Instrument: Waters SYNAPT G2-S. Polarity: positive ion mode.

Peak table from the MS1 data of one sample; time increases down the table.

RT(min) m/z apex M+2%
12.91 377.121 5.3e2 -
12.91 176.118 5.3e2 -
12.91 148.113 4.9e2 -
12.91 386.843 3.2e2 -
12.91 195.125 3.2e2 -
12.91 259.093 3.0e2 -
12.91 204.123 2.3e2 -
12.97 151.123 5.6e2 -
12.97 150.128 4.6e2 -
12.97 292.072 2.9e2 -
12.97 338.108 2.6e2 -
12.97 329.158 2.6e2 -
13.05 354.286 6.1e2 -
13.05 274.172 5.6e2 -
13.05 280.096 4.3e2 -
13.11 405.173 8.6e2 -
13.11 139.098 5.0e2 -
13.11 286.952 3.9e2 -
13.11 163.123 3.8e2 -
13.11 343.173 3.6e2 -
13.11 430.385 3.2e2 -
13.11 181.095 3.1e2 -
13.19 483.178 1.7e3 -
13.19 640.821 1.3e3 -
13.19 352.898 1.2e3 -
13.19 361.147 1.2e3 -
13.19 792.762 9.2e2 -
13.19 415.151 7.9e2 -
13.19 163.098 7.8e2 -
13.19 399.179 7.7e2 -
13.19 447.903 7.4e2 -
13.19 166.098 7.1e2 -
13.19 588.807 7.1e2 -
13.19 656.792 7.1e2 -
13.19 185.115 6.3e2 -
13.19 354.896 5.8e2 -
13.19 264.845 5.8e2 -
13.19 124.924 5.7e2 -
13.19 355.281 5.5e2 -
13.19 139.123 5.3e2 -
13.19 236.166 5.2e2 -
13.19 107.060 4.3e2 -
13.19 479.852 4.1e2 -
13.19 114.893 4.0e2 -
13.19 422.880 4.0e2 -
13.19 379.914 3.9e2 -
13.19 103.076 3.9e2 -
13.19 218.920 3.6e2 -
13.19 352.104 3.2e2 -
13.19 191.129 3.1e2 -
13.24 146.981 1.7e3 -
13.24 213.110 1.7e3 -
13.24 818.772 1.7e3 -
13.24 274.874 1.7e3 -
13.24 148.087 1.4e3 -
13.24 248.871 1.4e3 -
13.24 708.805 1.4e3 -
13.24 478.834 1.3e3 -
13.24 410.849 1.3e3 -
13.24 724.780 1.2e3 -
13.24 819.787 1.0e3 -
13.24 112.896 1.0e3 -
13.24 260.898 9.6e2 -
13.24 452.832 9.5e2 -
13.24 123.941 9.2e2 -
13.24 504.846 9.0e2 -
13.24 380.897 9.0e2 -
13.24 698.775 8.3e2 -
13.24 463.878 7.8e2 -
13.24 766.759 7.6e2 -
13.24 546.822 7.6e2 -
13.24 844.775 7.5e2 -
13.24 624.846 7.2e2 -
13.24 384.845 7.2e2 -
13.24 275.890 6.3e2 -
13.24 438.857 6.0e2 -
13.24 828.803 5.5e2 -
13.24 243.942 5.5e2 -
13.24 642.818 5.4e2 -
13.24 672.767 5.2e2 -
13.24 630.787 5.2e2 -
13.24 285.132 5.0e2 -
13.24 810.742 4.9e2 -
13.24 464.860 4.7e2 -
13.24 683.808 4.2e2 -
13.24 793.779 3.8e2 -
13.24 705.506 3.7e2 -
13.24 494.811 3.6e2 -
13.24 430.245 3.5e2 -
13.24 584.862 3.4e2 -
13.24 152.083 2.9e2 -
13.24 677.475 2.8e2 -
13.30 290.075 8.5e2 -
13.30 231.122 7.9e2 -
13.38 247.166 1.3e3 -
13.44 133.064 1.2e3 -
13.44 105.963 8.2e2 -
13.44 215.902 6.7e2 -
13.44 121.958 6.2e2 -
13.44 214.895 4.6e2 -
13.52 241.884 1.5e3 -
13.52 197.918 1.3e3 -
13.52 225.911 1.0e3 -
13.52 213.889 9.9e2 -
13.52 109.960 2.8e2 -
13.58 138.962 6.1e2 -
13.58 202.895 3.4e2 -
13.66 230.890 1.7e3 -
13.66 111.969 1.2e3 -
13.66 258.887 9.0e2 -
13.66 115.979 6.2e2 -
13.66 139.964 6.1e2 -
13.66 217.859 6.0e2 -
13.66 151.946 3.7e2 -
13.66 260.887 3.2e2 -
13.71 201.887 1.4e3 -
13.71 279.865 1.3e3 -
13.71 124.956 1.1e3 -
13.71 135.992 9.8e2 -
13.71 114.963 6.4e2 -
13.71 168.918 5.1e2 -
13.71 160.965 5.1e2 -
13.71 187.407 5.1e2 -
13.71 136.463 4.6e2 -
13.71 155.959 3.8e2 -
13.71 112.979 3.2e2 -
13.71 207.985 1.7e2 -
13.77 247.893 1.4e3 -
13.77 275.888 1.1e3 -
13.77 246.862 7.4e2 -
13.77 188.938 6.6e2 -
13.77 172.862 5.5e2 -
13.77 150.915 5.5e2 -
13.77 102.013 5.0e2 -
13.77 100.933 4.6e2 -
13.77 290.859 4.4e2 -
13.77 260.862 4.2e2 -
13.77 240.393 3.8e2 -
13.77 185.892 3.8e2 -
13.77 127.981 3.8e2 -
13.77 453.781 3.7e2 -
13.77 339.832 3.4e2 -
13.77 157.962 3.0e2 -
13.77 173.870 2.9e2 -
13.77 138.964 2.8e2 -
13.77 408.856 2.7e2 -
13.77 201.865 2.3e2 -
13.77 122.969 2.2e2 -
13.77 226.392 2.0e2 -
13.77 211.931 1.8e2 -
13.85 303.884 1.2e3 -
13.85 276.883 1.1e3 -
13.85 411.757 1.1e3 -
13.85 322.889 7.1e2 -
13.85 392.815 7.0e2 -
13.85 201.956 6.5e2 -
13.85 186.957 5.3e2 -
13.85 193.930 5.0e2 -
13.85 348.888 4.9e2 -
13.85 210.939 4.0e2 -
13.85 185.928 3.6e2 -
13.85 217.894 3.3e2 -
13.85 308.861 2.9e2 -
13.85 174.939 2.8e2 -
13.85 261.909 2.6e2 -
13.85 153.920 2.6e2 -
13.85 156.966 2.5e2 -
13.85 129.981 2.4e2 -
13.85 131.974 1.5e2 -
13.91 269.910 1.2e3 -
13.91 218.868 8.6e2 -
13.91 145.930 8.2e2 -
13.91 367.825 5.0e2 -
13.91 177.967 4.1e2 -
13.91 385.839 4.1e2 -
13.91 234.943 3.8e2 -
13.91 293.855 3.3e2 -
13.91 255.941 2.8e2 -
13.91 309.861 2.8e2 -
13.91 274.891 2.5e2 -
13.91 408.787 2.2e2 -
13.91 183.919 2.0e2 -
13.91 130.978 2.0e2 -
13.91 207.945 1.9e2 -
13.91 425.783 1.8e2 -
13.91 418.772 1.6e2 -
13.98 213.923 1.0e3 -
13.98 234.863 7.9e2 -
13.98 222.959 7.7e2 -
13.98 233.878 3.7e2 -
13.98 174.877 2.6e2 -
13.98 210.927 2.6e2 -
13.98 226.892 2.6e2 -
13.98 402.804 2.4e2 -
13.98 297.875 2.4e2 -
14.04 149.907 5.6e2 -
14.04 177.902 5.2e2 -
14.04 238.933 4.1e2 -
14.04 166.934 3.9e2 -
14.04 128.971 3.8e2 -
14.04 243.903 3.7e2 -
14.04 168.926 2.6e2 -
14.04 116.927 1.4e2 -
14.04 119.089 1.4e2 -
14.12 192.927 6.3e2 -
14.12 266.914 5.0e2 -
14.12 149.960 3.4e2 -
14.12 227.939 2.7e2 -
14.12 199.943 1.7e2 -
14.12 212.940 1.4e2 -
14.18 191.930 3.8e2 -
14.18 115.939 2.2e2 -
14.18 183.933 2.2e2 -
14.18 270.897 1.8e2 -
14.18 339.899 1.6e2 -
14.18 248.895 1.5e2 -
14.23 310.939 4.2e2 -
14.23 255.945 3.6e2 -
14.23 210.935 3.5e2 -
14.23 337.860 2.5e2 -
14.23 248.961 2.4e2 -
14.23 386.831 1.9e2 -
14.23 248.904 1.5e2 -
14.23 400.805 1.0e2 -
14.31 326.868 2.3e2 -
14.31 311.934 1.7e2 -
14.31 328.876 1.6e2 -
14.31 177.949 1.5e2 -
14.31 134.061 1.2e2 -
14.37 197.902 5.7e2 -
14.37 197.916 3.8e2 -
14.37 271.942 1.8e2 -
14.37 251.911 1.5e2 -
14.37 265.866 1.3e2 -
14.44 373.814 2.4e2 -
14.44 277.890 1.1e2 -
14.58 269.918 4.8e2 -
14.58 238.938 3.5e2 -
14.63 231.889 1.7e2 -
14.69 105.034 1.5e2 -
